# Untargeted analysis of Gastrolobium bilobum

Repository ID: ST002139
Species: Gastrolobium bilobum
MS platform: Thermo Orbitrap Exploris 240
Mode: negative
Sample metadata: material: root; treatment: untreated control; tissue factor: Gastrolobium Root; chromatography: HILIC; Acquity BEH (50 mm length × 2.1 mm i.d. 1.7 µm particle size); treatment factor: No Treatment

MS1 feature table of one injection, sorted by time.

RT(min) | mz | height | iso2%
0.21 | 259.1047 | 8.3e4 | -
0.21 | 207.0776 | 7.6e4 | -
0.21 | 547.1783 | 6.7e4 | -
0.21 | 393.1969 | 5.9e4 | -
0.21 | 439.1534 | 5.6e4 | -
0.21 | 309.0970 | 5.5e4 | -
0.21 | 87.0200 | 5.5e4 | -
0.21 | 497.2532 | 5.2e4 | -
0.21 | 291.1600 | 4.5e4 | -
0.21 | 573.2723 | 4.3e4 | -
0.21 | 279.1636 | 4.8e5 | -
0.21 | 305.0030 | 4.0e5 | -
0.21 | 225.1133 | 1.2e5 | -
0.21 | 323.1895 | 8.5e4 | -
0.21 | 246.0618 | 7.6e4 | -
0.21 | 527.2675 | 5.5e4 | -
0.21 | 263.0160 | 5.4e4 | -
0.21 | 621.3486 | 4.6e4 | -
0.21 | 225.0169 | 2.9e5 | -
0.21 | 173.9262 | 2.7e5 | -
0.21 | 200.0565 | 2.3e5 | -
0.21 | 57.9757 | 1.9e5 | -
0.21 | 285.2071 | 1.8e5 | -
0.21 | 254.1762 | 1.7e5 | -
0.21 | 306.9999 | 1.6e5 | -
0.21 | 328.0094 | 1.3e5 | -
0.21 | 263.1652 | 1.3e5 | -
0.21 | 155.8741 | 1.2e5 | -
0.21 | 263.0521 | 7.9e4 | -
0.21 | 157.8720 | 7.5e4 | -
0.21 | 127.0401 | 7.2e4 | -
0.21 | 259.1915 | 5.2e4 | -
0.21 | 111.0087 | 5.1e4 | -
0.21 | 309.1741 | 3.5e5 | -
0.21 | 213.1132 | 1.0e5 | -
0.21 | 381.2314 | 9.5e4 | -
0.21 | 158.9250 | 8.1e4 | -
0.21 | 433.0160 | 6.1e4 | -
0.21 | 314.0495 | 4.4e4 | -
0.22 | 271.1915 | 3.2e5 | -
0.22 | 472.2485 | 1.8e5 | -
0.22 | 455.2589 | 8.8e4 | -
0.22 | 306.0075 | 5.5e4 | -
0.22 | 285.1708 | 5.0e4 | -
0.22 | 285.2437 | 4.8e4 | -
0.22 | 255.0106 | 4.3e4 | -
0.22 | 219.9500 | 4.3e4 | -
0.22 | 223.0976 | 4.3e4 | -
0.22 | 329.2335 | 4.2e5 | -
0.22 | 245.1255 | 3.8e5 | -
0.22 | 359.1185 | 2.7e5 | -
0.22 | 211.0612 | 1.9e5 | -
0.22 | 207.9186 | 1.2e5 | -
0.22 | 409.2531 | 9.6e4 | -
0.22 | 181.0255 | 9.2e4 | -
0.22 | 238.0207 | 8.7e4 | -
0.22 | 496.2734 | 7.0e4 | -
0.22 | 149.0245 | 7.0e4 | -
0.22 | 507.3148 | 5.2e5 | -
0.22 | 257.1759 | 4.0e5 | -
0.22 | 231.1238 | 3.1e5 | -
0.22 | 267.1603 | 2.3e5 | -
0.22 | 281.1022 | 1.3e5 | -
0.22 | 201.1496 | 1.3e5 | -
0.22 | 432.0382 | 1.1e5 | -
0.22 | 180.8997 | 1.1e5 | -
0.22 | 270.2075 | 9.2e4 | -
0.22 | 271.2280 | 6.9e4 | -
0.22 | 197.8898 | 5.7e4 | -
0.22 | 537.3252 | 5.6e4 | -
0.22 | 254.1397 | 5.1e4 | -
0.22 | 238.0722 | 4.2e4 | -
0.22 | 115.0149 | 4.7e5 | -
0.22 | 497.2866 | 2.7e5 | 33
0.22 | 417.1967 | 2.1e5 | -
0.22 | 379.2200 | 1.8e5 | -
0.22 | 396.2101 | 1.6e5 | -
0.22 | 134.8946 | 1.3e5 | -
0.22 | 198.0887 | 1.3e5 | -
0.22 | 159.0663 | 9.9e4 | -
0.22 | 509.0491 | 9.0e4 | -
0.22 | 369.1912 | 6.1e4 | -
0.22 | 136.8917 | 5.8e4 | -
0.22 | 367.2162 | 5.1e4 | -
0.23 | 211.0976 | 5.4e5 | -
0.23 | 303.2038 | 1.8e5 | -
0.23 | 327.2179 | 1.8e5 | -
0.23 | 353.2003 | 1.6e5 | -
0.23 | 404.1925 | 1.2e5 | -
0.23 | 306.1196 | 1.2e5 | -
0.23 | 362.1719 | 1.2e5 | -
0.23 | 256.1919 | 1.0e5 | -
0.23 | 287.2229 | 7.7e4 | -
0.23 | 425.2578 | 5.4e4 | -
0.23 | 363.1784 | 4.8e4 | -
0.23 | 68.0142 | 4.3e4 | -
0.23 | 154.0146 | 4.3e4 | -
0.23 | 253.1445 | 3.8e5 | -
0.23 | 146.9660 | 3.1e5 | -
0.23 | 256.1555 | 2.8e5 | -
0.23 | 339.1085 | 2.6e5 | -
0.23 | 171.1027 | 2.0e5 | -
0.23 | 297.1344 | 1.7e5 | -
0.23 | 222.0772 | 1.5e5 | -
0.23 | 329.1607 | 7.8e4 | -
0.23 | 257.1030 | 7.2e4 | -
0.23 | 338.1684 | 6.8e4 | -
0.23 | 326.0829 | 5.6e4 | -
0.23 | 455.1900 | 5.5e4 | -
0.23 | 182.0095 | 5.0e4 | -
0.23 | 274.0935 | 4.5e4 | -
0.23 | 321.1781 | 8.5e4 | -
0.23 | 278.1531 | 7.6e4 | -
0.23 | 158.0207 | 6.8e4 | -
0.23 | 259.8163 | 6.2e4 | -
0.23 | 208.9858 | 3.0e5 | -
0.23 | 305.1718 | 2.5e5 | -
0.23 | 336.9990 | 1.9e5 | -
0.23 | 281.0280 | 1.7e5 | -
0.23 | 210.9829 | 1.0e5 | -
0.23 | 230.0308 | 8.9e4 | -
0.23 | 310.1637 | 8.3e4 | -
0.23 | 153.8686 | 6.9e4 | -
0.23 | 251.1276 | 6.7e4 | -
0.23 | 342.1015 | 6.3e4 | -
0.23 | 397.2263 | 6.2e4 | -
0.24 | 277.1445 | 3.8e5 | -
0.24 | 290.0282 | 3.2e5 | -
0.24 | 273.0380 | 1.9e5 | -
0.24 | 319.0461 | 1.8e5 | -
0.24 | 129.0193 | 1.2e5 | -
0.24 | 287.9730 | 1.1e5 | -
0.24 | 159.1026 | 9.2e4 | -
0.24 | 51.2630 | 7.8e4 | -
0.24 | 367.8891 | 7.5e4 | -
0.24 | 220.0549 | 7.1e4 | -
0.24 | 372.9631 | 6.6e4 | -
0.24 | 411.1086 | 4.6e5 | -
0.24 | 304.9757 | 3.4e5 | -
0.24 | 345.9786 | 1.3e5 | -
0.24 | 117.0709 | 9.8e4 | -
0.24 | 164.8999 | 9.6e4 | -
0.24 | 365.8922 | 8.9e4 | -
0.24 | 179.0350 | 7.7e4 | -
0.24 | 323.1823 | 2.4e5 | -
0.24 | 272.1868 | 2.4e5 | -
0.24 | 296.1637 | 1.1e5 | -
0.24 | 162.9029 | 1.1e5 | -
0.24 | 253.1081 | 8.3e4 | -
0.24 | 165.0226 | 7.4e4 | -
0.24 | 335.0411 | 5.0e4 | -
0.24 | 196.0252 | 4.5e4 | -
0.24 | 331.9129 | 4.4e4 | -
0.24 | 227.0926 | 4.6e5 | -
0.24 | 347.1347 | 1.6e5 | -
0.24 | 203.0919 | 1.2e5 | -
0.25 | 316.7391 | 4.5e5 | -
0.25 | 159.0299 | 4.4e5 | -
0.25 | 224.8035 | 4.2e5 | -
0.25 | 99.0088 | 3.6e5 | -
0.25 | 185.0092 | 3.3e5 | -
0.25 | 226.8013 | 2.7e5 | -
0.25 | 318.7374 | 2.1e5 | -
0.25 | 241.1064 | 1.8e5 | -
0.25 | 330.0412 | 1.4e5 | -
0.25 | 291.1563 | 1.2e5 | -
0.25 | 345.1918 | 1.1e5 | -
0.25 | 286.0516 | 1.1e5 | -
0.25 | 410.1619 | 7.3e4 | -
0.25 | 201.8021 | 6.9e4 | -
0.25 | 290.0881 | 6.2e4 | -
0.25 | 258.0961 | 5.7e4 | -
0.25 | 273.0229 | 4.5e4 | -
0.25 | 199.8050 | 4.7e5 | -
0.25 | 329.2334 | 4.1e5 | -
0.25 | 255.8222 | 4.0e5 | -
0.25 | 257.8192 | 3.9e5 | -
0.25 | 273.1707 | 2.6e5 | -
0.25 | 127.1129 | 1.8e5 | -
0.25 | 273.0436 | 1.4e5 | -
0.25 | 259.8161 | 1.2e5 | -
0.25 | 314.0463 | 1.1e5 | -
0.25 | 213.0769 | 9.3e4 | -
0.25 | 179.0714 | 7.4e4 | -
0.25 | 297.8691 | 6.8e4 | -
0.25 | 257.0800 | 6.4e4 | -
0.25 | 353.1606 | 5.6e4 | -
0.25 | 222.8299 | 5.6e4 | -
0.25 | 195.0065 | 5.0e4 | -
0.25 | 329.1971 | 5.0e5 | -
0.25 | 406.2084 | 4.2e5 | -
0.25 | 160.8420 | 3.4e5 | -
0.25 | 266.0671 | 2.2e5 | -
0.25 | 213.9637 | 2.2e5 | -
0.25 | 457.2054 | 2.0e5 | -
0.25 | 362.2286 | 1.6e5 | -
0.25 | 468.0776 | 1.4e5 | -
0.25 | 234.1096 | 1.3e5 | -
0.25 | 240.1605 | 1.3e5 | -
0.25 | 271.0008 | 1.1e5 | -
0.25 | 226.1450 | 1.1e5 | -
0.25 | 114.0309 | 9.4e4 | -
0.25 | 261.8924 | 6.4e4 | -
0.25 | 207.0663 | 6.3e4 | -
0.25 | 339.8384 | 5.6e4 | -
0.25 | 146.0346 | 4.6e4 | -
0.25 | 381.1917 | 4.3e4 | -
0.25 | 209.0092 | 4.9e5 | -
0.25 | 162.8391 | 3.5e5 | -
0.25 | 214.1450 | 3.3e5 | -
0.25 | 283.1104 | 3.3e5 | -
0.25 | 256.1125 | 2.6e5 | -
0.25 | 189.0768 | 1.9e5 | -
0.25 | 239.1289 | 1.5e5 | -
0.25 | 285.1344 | 1.3e5 | -
0.25 | 191.8551 | 1.2e5 | -
0.25 | 211.0611 | 1.1e5 | -
0.25 | 271.0821 | 8.1e4 | -
0.25 | 185.8656 | 8.0e4 | -
0.25 | 241.0354 | 7.2e4 | -
0.25 | 392.2151 | 6.7e4 | -
0.25 | 141.8681 | 4.5e4 | -
0.26 | 287.0225 | 4.2e5 | -
0.26 | 361.2232 | 2.7e5 | -
0.26 | 163.0401 | 2.1e5 | -
0.26 | 216.8770 | 1.8e5 | -
0.26 | 275.1501 | 1.6e5 | -
0.26 | 285.0211 | 1.4e5 | -
0.26 | 315.1813 | 1.3e5 | -
0.26 | 409.2052 | 1.1e5 | -
0.26 | 164.8361 | 1.1e5 | -
0.26 | 239.0925 | 9.9e4 | -
0.26 | 199.0612 | 9.0e4 | -
0.26 | 273.1343 | 9.0e4 | -
0.26 | 417.2117 | 7.9e4 | -
0.26 | 357.1919 | 7.1e4 | -
0.26 | 267.1238 | 6.7e4 | -
0.26 | 271.1551 | 6.1e4 | -
0.26 | 259.1189 | 5.8e4 | -
0.26 | 299.1133 | 5.3e4 | -
0.26 | 385.1866 | 5.3e4 | -
0.26 | 308.1214 | 5.6e5 | -
0.26 | 438.2319 | 4.2e5 | -
0.26 | 179.0350 | 3.3e5 | -
0.26 | 225.1133 | 2.3e5 | -
0.26 | 277.1843 | 2.2e5 | -
0.26 | 371.1713 | 1.9e5 | -
0.26 | 243.1238 | 1.9e5 | -
0.26 | 351.0873 | 1.8e5 | -
0.26 | 257.1394 | 1.8e5 | -
0.26 | 270.0199 | 1.6e5 | -
0.26 | 165.0192 | 1.6e5 | -
0.26 | 291.2000 | 1.4e5 | -
0.26 | 209.0799 | 1.2e5 | -
0.26 | 241.1446 | 1.2e5 | -
0.26 | 143.1078 | 1.2e5 | -
0.26 | 125.0972 | 1.1e5 | -
0.26 | 305.2155 | 7.7e4 | -
0.26 | 281.1025 | 6.5e4 | -
0.26 | 169.0869 | 5.3e4 | -
0.26 | 245.1397 | 4.2e4 | -
0.26 | 261.1345 | 2.9e5 | -
0.26 | 227.1289 | 2.0e5 | -
0.26 | 213.1133 | 1.4e5 | -
0.26 | 68.0016 | 1.2e5 | -
0.26 | 229.1082 | 1.0e5 | -
0.26 | 271.1185 | 6.4e4 | -
0.26 | 320.9704 | 4.5e5 | -
0.26 | 361.9737 | 3.5e5 | -
0.26 | 501.1518 | 3.2e5 | -
0.26 | 222.0433 | 3.0e5 | -
0.26 | 211.1341 | 2.3e5 | -
0.26 | 195.0299 | 1.2e5 | -
0.26 | 597.2340 | 1.0e5 | -
0.27 | 159.0663 | 5.2e5 | -
0.27 | 331.1777 | 4.9e5 | -
0.27 | 186.1136 | 4.8e5 | -
0.27 | 477.1813 | 4.4e5 | -
0.27 | 321.1667 | 3.6e5 | -
0.27 | 269.1314 | 3.4e5 | -
0.27 | 289.0330 | 2.6e5 | -
0.27 | 247.1184 | 2.0e5 | -
0.27 | 227.0578 | 1.8e5 | -
0.27 | 369.1212 | 1.6e5 | -
0.27 | 597.2887 | 1.6e5 | -
0.27 | 222.0770 | 1.5e5 | -
0.27 | 579.3464 | 8.2e4 | -
0.27 | 184.9843 | 5.7e4 | -
0.27 | 318.1241 | 5.4e5 | -
0.27 | 394.1726 | 2.4e5 | -
0.27 | 145.0870 | 1.4e5 | -
0.27 | 284.0412 | 1.2e5 | -
0.27 | 231.0148 | 1.2e5 | -
0.27 | 227.0600 | 1.1e5 | -
0.27 | 136.8631 | 5.3e5 | -
0.27 | 268.0311 | 3.9e5 | -
0.27 | 225.0043 | 2.0e5 | -
0.27 | 306.0233 | 1.9e5 | -
0.27 | 236.0048 | 1.2e5 | -
0.27 | 227.0534 | 8.1e4 | -
0.27 | 202.0730 | 6.1e4 | -
0.27 | 181.0143 | 5.2e5 | -
0.27 | 438.2320 | 4.3e5 | -
0.27 | 331.1238 | 2.1e5 | -
0.27 | 155.8742 | 2.0e5 | -
0.27 | 380.1537 | 1.5e5 | -
0.27 | 339.0207 | 1.3e5 | -
0.27 | 278.0681 | 1.3e5 | -
0.27 | 138.8602 | 9.7e4 | -
0.28 | 224.9089 | 2.9e5 | -
0.28 | 245.8948 | 2.3e5 | -
0.28 | 239.9037 | 2.0e5 | -
0.28 | 168.8870 | 1.8e5 | -
0.28 | 102.9488 | 1.3e5 | -
0.28 | 157.8719 | 9.1e4 | -
0.28 | 213.9167 | 6.7e4 | -
0.28 | 170.8842 | 6.6e4 | -
0.28 | 226.9092 | 5.7e4 | -
0.28 | 243.8991 | 5.0e5 | -
0.28 | 212.8847 | 4.0e5 | -
0.28 | 185.8657 | 3.5e5 | -
0.28 | 91.0073 | 3.1e5 | -
0.28 | 197.8898 | 2.6e5 | -
0.28 | 310.1369 | 2.6e5 | -
0.28 | 129.0193 | 2.1e5 | -
0.28 | 240.9021 | 1.6e5 | -
0.28 | 188.9332 | 1.3e5 | -
0.28 | 195.9060 | 1.2e5 | -
0.28 | 265.8772 | 1.1e5 | -
0.28 | 146.9234 | 8.8e4 | -
0.28 | 168.9894 | 8.7e4 | -
0.28 | 199.8868 | 8.5e4 | -
0.28 | 292.8963 | 8.5e4 | -
0.28 | 293.1467 | 7.6e4 | -
0.28 | 158.8467 | 6.7e4 | -
0.28 | 361.1343 | 6.5e4 | -
0.28 | 190.9486 | 6.3e4 | -
0.28 | 242.8992 | 5.3e4 | -
0.28 | 82.9541 | 2.1e5 | -
0.28 | 141.8680 | 2.0e5 | -
0.28 | 189.9315 | 1.4e5 | -
0.28 | 336.8590 | 1.1e5 | -
0.28 | 386.8411 | 1.1e5 | -
0.28 | 213.8832 | 1.0e5 | -
0.28 | 167.9318 | 9.2e4 | -
0.28 | 275.9061 | 8.7e4 | -
0.28 | 329.1242 | 7.4e4 | -
0.28 | 172.8679 | 7.2e4 | -
0.28 | 455.1380 | 7.0e4 | -
0.28 | 159.8787 | 6.3e4 | -
0.28 | 188.9515 | 6.3e4 | -
0.28 | 510.2642 | 5.2e4 | -
0.28 | 161.8758 | 4.9e4 | -
0.28 | 237.8865 | 4.6e4 | -
0.28 | 68.0142 | 4.4e4 | -
0.28 | 166.8331 | 4.3e4 | -
0.28 | 153.9000 | 4.2e4 | -
0.28 | 288.1565 | 2.2e5 | -
0.28 | 271.1664 | 1.5e5 | -
0.28 | 143.8652 | 1.2e5 | -
0.28 | 223.0322 | 7.3e4 | -
0.28 | 144.9433 | 5.8e4 | -
0.28 | 217.8774 | 5.1e4 | -
0.28 | 340.8365 | 4.8e4 | -
0.29 | 258.9158 | 1.6e5 | -
0.29 | 180.8996 | 1.4e5 | -
0.29 | 339.8383 | 1.2e5 | -
0.29 | 170.8709 | 8.3e4 | -
0.29 | 237.0769 | 6.2e4 | -
0.29 | 88.0040 | 5.9e4 | -
0.29 | 304.1038 | 4.9e4 | -
0.29 | 204.8997 | 4.2e4 | -
0.29 | 71.0138 | 1.9e5 | -
0.29 | 199.9813 | 1.2e5 | -
0.29 | 165.0226 | 9.9e4 | -
0.29 | 66.0098 | 8.1e4 | -
0.29 | 210.8673 | 6.9e4 | -
0.29 | 331.0284 | 1.4e5 | -
0.29 | 171.0121 | 6.5e4 | -
0.29 | 100.9335 | 2.9e5 | -
0.29 | 253.0119 | 1.5e5 | -
0.29 | 341.8357 | 4.8e4 | -
0.29 | 255.0093 | 4.8e4 | -
0.29 | 362.8755 | 4.7e4 | -
0.30 | 186.8641 | 4.6e4 | -
0.30 | 508.1100 | 4.9e4 | -
0.30 | 439.2049 | 4.8e4 | -
0.30 | 344.2187 | 4.2e4 | -
0.30 | 175.9812 | 1.1e5 | -
0.30 | 408.8234 | 4.3e4 | -
0.30 | 326.9034 | 6.3e4 | -
0.30 | 163.9858 | 5.5e4 | -
0.30 | 182.8967 | 5.3e4 | -
0.30 | 232.9313 | 5.3e5 | -
0.30 | 233.9295 | 1.6e5 | -
0.30 | 493.2741 | 4.7e4 | -
0.30 | 203.9368 | 4.4e4 | -
0.31 | 187.9418 | 5.0e5 | -
0.31 | 185.0092 | 8.6e4 | -
0.31 | 188.9419 | 6.1e4 | -
